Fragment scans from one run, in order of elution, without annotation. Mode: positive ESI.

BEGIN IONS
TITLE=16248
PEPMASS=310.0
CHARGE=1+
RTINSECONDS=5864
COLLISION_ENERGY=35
281.9 999
309.9 905
267.9 455
245.9 454
244.0 194
203.9 107
247.0 64
201.9 54
209.0 41
208.0 29
292.1 28
211.1 21
176.8 21
210.1 20
END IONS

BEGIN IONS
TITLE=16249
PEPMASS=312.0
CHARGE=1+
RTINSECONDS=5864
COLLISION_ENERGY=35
283.9 999
311.9 776
269.8 423
246.0 378
248.0 154
203.9 87
294.2 72
206.0 46
210.0 43
295.2 41
249.0 35
247.0 29
156.0 26
241.8 23
270.8 21
END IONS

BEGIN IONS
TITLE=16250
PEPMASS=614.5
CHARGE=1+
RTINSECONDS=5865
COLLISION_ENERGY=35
415.1 999
597.0 187
449.2 93
448.2 40
371.1 36
327.2 30
265.2 23
END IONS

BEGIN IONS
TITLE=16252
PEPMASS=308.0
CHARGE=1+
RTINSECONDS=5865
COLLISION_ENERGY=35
279.9 999
308.0 899
244.0 644
265.8 442
201.9 163
245.0 76
290.1 75
209.0 59
208.0 46
174.8 29
180.0 24
END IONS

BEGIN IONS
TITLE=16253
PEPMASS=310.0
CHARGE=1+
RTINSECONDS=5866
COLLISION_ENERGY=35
281.9 999
310.0 885
267.8 475
246.0 378
244.0 188
203.9 106
201.9 52
247.1 48
245.1 42
209.0 25
208.0 24
177.0 21
END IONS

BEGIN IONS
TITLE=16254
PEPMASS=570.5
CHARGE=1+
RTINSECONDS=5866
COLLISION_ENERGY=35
371.1 999
553.1 252
552.5 37
541.3 35
END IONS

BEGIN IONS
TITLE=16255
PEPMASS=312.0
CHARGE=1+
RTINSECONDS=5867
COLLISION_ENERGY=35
283.9 999
312.0 783
269.9 384
245.9 375
247.9 185
203.9 122
294.0 104
247.2 78
205.9 63
248.9 51
211.1 39
294.9 29
254.0 29
176.8 27
208.9 26
END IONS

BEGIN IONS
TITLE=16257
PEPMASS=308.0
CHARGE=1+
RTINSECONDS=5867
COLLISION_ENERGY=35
279.9 999
307.9 872
243.9 584
265.8 432
201.9 185
245.0 83
290.1 59
207.9 49
209.0 48
280.9 29
174.9 26
179.9 20
END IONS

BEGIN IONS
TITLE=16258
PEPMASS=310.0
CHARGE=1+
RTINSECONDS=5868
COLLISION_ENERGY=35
281.9 999
309.9 901
267.9 437
246.0 389
243.9 226
203.9 110
247.0 54
208.0 45
201.9 41
245.3 36
208.9 32
292.1 30
END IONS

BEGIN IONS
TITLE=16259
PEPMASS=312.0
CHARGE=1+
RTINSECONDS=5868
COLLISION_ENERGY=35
283.9 999
311.9 684
269.9 328
245.9 290
248.0 209
204.0 122
294.2 83
205.9 46
247.0 42
176.9 34
211.0 25
210.1 23
241.9 22
295.1 21
218.0 21
END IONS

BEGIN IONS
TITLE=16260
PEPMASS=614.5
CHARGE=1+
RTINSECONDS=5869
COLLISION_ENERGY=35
415.1 999
597.1 196
449.1 102
448.1 39
327.2 32
309.0 25
596.3 20
END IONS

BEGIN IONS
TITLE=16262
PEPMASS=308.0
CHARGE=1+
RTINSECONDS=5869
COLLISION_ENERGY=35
279.9 999
307.9 889
244.0 561
265.9 398
201.9 147
290.1 77
245.1 69
209.0 44
175.0 41
208.0 34
280.9 24
END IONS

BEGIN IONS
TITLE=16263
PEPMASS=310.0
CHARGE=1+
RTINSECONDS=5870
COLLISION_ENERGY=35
281.9 999
309.9 916
267.9 443
245.9 381
244.0 156
203.9 121
247.0 52
201.8 43
292.1 31
208.9 27
244.9 26
208.0 22
END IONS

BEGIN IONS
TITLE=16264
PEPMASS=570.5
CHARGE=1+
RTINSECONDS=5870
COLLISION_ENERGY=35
371.1 999
553.2 231
552.6 66
541.5 50
177.0 25
327.2 21
END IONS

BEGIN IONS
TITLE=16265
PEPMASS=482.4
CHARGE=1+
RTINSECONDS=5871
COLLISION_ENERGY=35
465.1 999
283.1 803
464.5 134
END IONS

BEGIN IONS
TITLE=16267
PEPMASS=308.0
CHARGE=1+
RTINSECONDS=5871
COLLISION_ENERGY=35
279.9 999
307.9 926
244.0 518
265.9 426
201.9 184
290.1 70
245.1 64
209.1 46
208.1 41
END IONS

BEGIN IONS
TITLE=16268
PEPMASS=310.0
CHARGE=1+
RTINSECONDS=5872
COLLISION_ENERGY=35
281.9 999
309.9 861
267.9 472
246.0 390
244.0 210
203.9 102
201.9 64
247.0 51
245.2 51
208.0 31
209.0 27
292.2 27
END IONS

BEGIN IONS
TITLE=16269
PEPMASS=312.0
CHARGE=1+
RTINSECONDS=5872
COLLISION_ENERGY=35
283.9 999
312.0 847
269.9 380
245.9 328
248.0 221
294.1 141
203.9 87
205.8 72
246.9 55
295.2 42
271.0 40
285.0 34
208.0 31
227.1 29
253.0 28
211.1 25
248.9 24
210.1 23
254.0 23
END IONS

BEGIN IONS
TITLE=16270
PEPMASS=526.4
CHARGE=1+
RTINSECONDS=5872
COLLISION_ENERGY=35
327.1 999
509.1 468
508.5 77
END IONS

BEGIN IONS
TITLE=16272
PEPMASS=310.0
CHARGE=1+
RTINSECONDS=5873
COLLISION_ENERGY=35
281.9 999
309.9 892
267.8 428
245.9 393
244.0 216
203.9 106
201.9 57
245.3 49
292.0 49
247.0 45
268.8 45
209.0 33
208.0 22
180.0 21
END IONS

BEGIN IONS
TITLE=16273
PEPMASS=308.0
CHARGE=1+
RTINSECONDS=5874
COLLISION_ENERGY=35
280.0 999
307.9 850
243.9 519
265.9 365
201.9 151
290.0 116
244.9 87
208.1 46
209.0 37
174.9 27
281.0 24
END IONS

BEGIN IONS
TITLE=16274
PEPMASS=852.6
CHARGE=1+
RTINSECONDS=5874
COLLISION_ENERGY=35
833.4 999
834.3 334
835.4 250
791.4 191
638.3 188
794.4 176
632.8 174
263.2 171
832.2 162
565.0 148
424.1 139
378.2 125
636.4 124
734.4 119
545.3 115
802.5 106
788.7 103
528.4 99
472.4 99
480.2 98
748.5 92
585.0 92
305.4 85
475.8 85
807.5 85
429.2 78
335.1 76
624.3 73
END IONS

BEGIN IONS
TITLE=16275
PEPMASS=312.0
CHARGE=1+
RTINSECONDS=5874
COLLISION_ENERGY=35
283.9 999
311.9 771
269.9 445
246.0 280
294.1 146
248.0 114
203.8 102
247.0 61
295.1 46
280.9 44
254.0 39
267.1 34
276.4 32
205.8 26
252.0 25
179.8 21
196.1 20
END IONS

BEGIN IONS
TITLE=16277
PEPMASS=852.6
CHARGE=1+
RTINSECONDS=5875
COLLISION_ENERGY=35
832.6 999
828.8 954
821.5 698
835.3 583
757.0 574
680.0 537
807.4 517
834.6 508
481.3 352
648.4 335
554.5 327
694.4 310
723.1 307
771.8 301
833.5 281
472.7 257
653.2 247
583.6 235
282.3 225
440.0 224
665.6 224
549.4 195
478.0 192
606.5 182
713.2 182
506.2 181
521.2 177
801.5 173
END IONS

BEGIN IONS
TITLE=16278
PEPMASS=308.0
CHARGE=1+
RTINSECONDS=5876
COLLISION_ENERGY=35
279.9 999
307.9 936
243.9 634
265.8 464
290.1 291
202.0 158
245.0 78
208.0 46
209.0 46
164.0 41
174.8 31
222.5 22
248.2 21
END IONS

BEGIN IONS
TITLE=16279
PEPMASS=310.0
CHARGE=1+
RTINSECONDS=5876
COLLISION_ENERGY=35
281.9 999
309.9 896
267.9 398
246.0 373
292.0 186
244.0 160
203.8 106
269.0 62
247.0 46
201.9 41
245.0 40
208.1 23
283.2 21
274.2 20
END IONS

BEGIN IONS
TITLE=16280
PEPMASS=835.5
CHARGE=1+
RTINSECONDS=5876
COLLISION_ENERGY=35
803.0 999
752.8 559
826.1 411
794.3 329
696.2 210
826.9 169
697.0 147
753.5 132
817.3 126
818.0 125
795.2 109
804.1 94
738.7 70
472.3 45
739.5 41
744.1 41
682.5 40
761.0 33
572.3 33
642.3 32
809.7 31
812.6 31
681.6 30
780.4 30
827.7 29
415.4 27
786.4 27
769.5 26
END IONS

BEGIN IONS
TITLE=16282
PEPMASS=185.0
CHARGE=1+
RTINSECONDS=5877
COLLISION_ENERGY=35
140.9 999
143.7 839
END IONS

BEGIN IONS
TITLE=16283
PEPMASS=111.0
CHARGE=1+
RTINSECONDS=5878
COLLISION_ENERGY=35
90.3 999
110.8 379
99.3 154
END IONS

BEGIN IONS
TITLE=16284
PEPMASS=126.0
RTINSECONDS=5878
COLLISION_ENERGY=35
84.7 999
125.8 409
105.4 24
END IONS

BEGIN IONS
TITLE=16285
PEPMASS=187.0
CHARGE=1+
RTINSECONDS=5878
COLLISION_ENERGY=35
142.9 999
145.8 799
187.0 21
END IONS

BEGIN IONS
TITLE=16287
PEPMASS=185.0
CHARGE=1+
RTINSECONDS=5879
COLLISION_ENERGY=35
140.9 999
143.8 819
184.8 24
END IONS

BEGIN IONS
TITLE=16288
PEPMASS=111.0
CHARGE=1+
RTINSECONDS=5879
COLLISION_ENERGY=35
90.3 999
110.7 369
99.3 150
END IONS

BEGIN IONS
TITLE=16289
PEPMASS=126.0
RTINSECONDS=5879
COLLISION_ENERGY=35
84.9 999
125.7 365
105.4 35
107.9 32
END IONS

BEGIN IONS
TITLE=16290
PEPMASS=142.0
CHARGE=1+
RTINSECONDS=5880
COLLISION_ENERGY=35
141.7 999
97.8 208
121.5 21
100.8 11
END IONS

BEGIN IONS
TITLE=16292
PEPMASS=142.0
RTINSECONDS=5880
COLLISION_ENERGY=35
141.9 999
97.8 198
121.6 17
113.9 11
END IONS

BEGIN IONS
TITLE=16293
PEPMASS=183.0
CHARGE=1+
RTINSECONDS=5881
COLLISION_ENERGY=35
141.9 999
END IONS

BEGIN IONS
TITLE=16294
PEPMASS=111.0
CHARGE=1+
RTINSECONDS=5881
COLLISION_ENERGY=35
90.2 999
110.7 340
99.3 168
END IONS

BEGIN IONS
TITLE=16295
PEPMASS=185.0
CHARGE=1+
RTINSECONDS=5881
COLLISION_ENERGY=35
140.9 999
143.8 867
184.8 37
167.0 24
END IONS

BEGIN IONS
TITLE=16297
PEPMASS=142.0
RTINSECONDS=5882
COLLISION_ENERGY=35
141.9 999
97.8 214
121.5 14
113.9 12
END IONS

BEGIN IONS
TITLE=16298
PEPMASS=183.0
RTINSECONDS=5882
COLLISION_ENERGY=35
141.8 999
END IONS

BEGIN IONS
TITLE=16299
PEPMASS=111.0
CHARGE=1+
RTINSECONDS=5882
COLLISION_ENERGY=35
90.4 999
110.7 435
89.7 358
99.3 161
98.7 55
END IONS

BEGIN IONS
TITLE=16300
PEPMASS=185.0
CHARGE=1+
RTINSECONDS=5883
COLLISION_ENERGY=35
140.8 999
143.7 882
166.9 56
184.8 50
END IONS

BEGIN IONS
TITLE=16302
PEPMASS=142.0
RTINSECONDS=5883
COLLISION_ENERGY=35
141.8 999
97.8 193
121.5 13
END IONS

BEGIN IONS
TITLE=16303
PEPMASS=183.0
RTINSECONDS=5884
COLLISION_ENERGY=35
141.8 999
END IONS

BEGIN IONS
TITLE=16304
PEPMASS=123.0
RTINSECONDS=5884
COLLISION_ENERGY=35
122.8 999
113.8 120
94.9 51
81.9 6
END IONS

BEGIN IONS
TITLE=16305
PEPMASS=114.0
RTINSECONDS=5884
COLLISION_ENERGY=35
113.8 999
93.2 408
102.3 66
END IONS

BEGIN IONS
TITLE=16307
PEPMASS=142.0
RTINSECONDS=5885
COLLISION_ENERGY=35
141.9 999
97.8 215
113.9 12
121.5 12
END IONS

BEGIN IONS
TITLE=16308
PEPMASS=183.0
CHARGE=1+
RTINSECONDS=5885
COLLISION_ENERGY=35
141.8 999
END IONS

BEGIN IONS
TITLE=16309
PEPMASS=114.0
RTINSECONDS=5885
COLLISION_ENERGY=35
113.7 999
93.2 378
102.3 55
85.9 14
END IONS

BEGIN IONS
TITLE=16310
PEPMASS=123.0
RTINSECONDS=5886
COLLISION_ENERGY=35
122.8 999
113.9 124
94.8 55
81.0 6
81.9 6
END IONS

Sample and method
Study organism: Solanum lycopersicum
Instrument: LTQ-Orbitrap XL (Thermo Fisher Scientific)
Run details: organism: Solanum lycopersicum; tissue: fruit; dev stage: stage 4 fruit; isolate: KTP001
Data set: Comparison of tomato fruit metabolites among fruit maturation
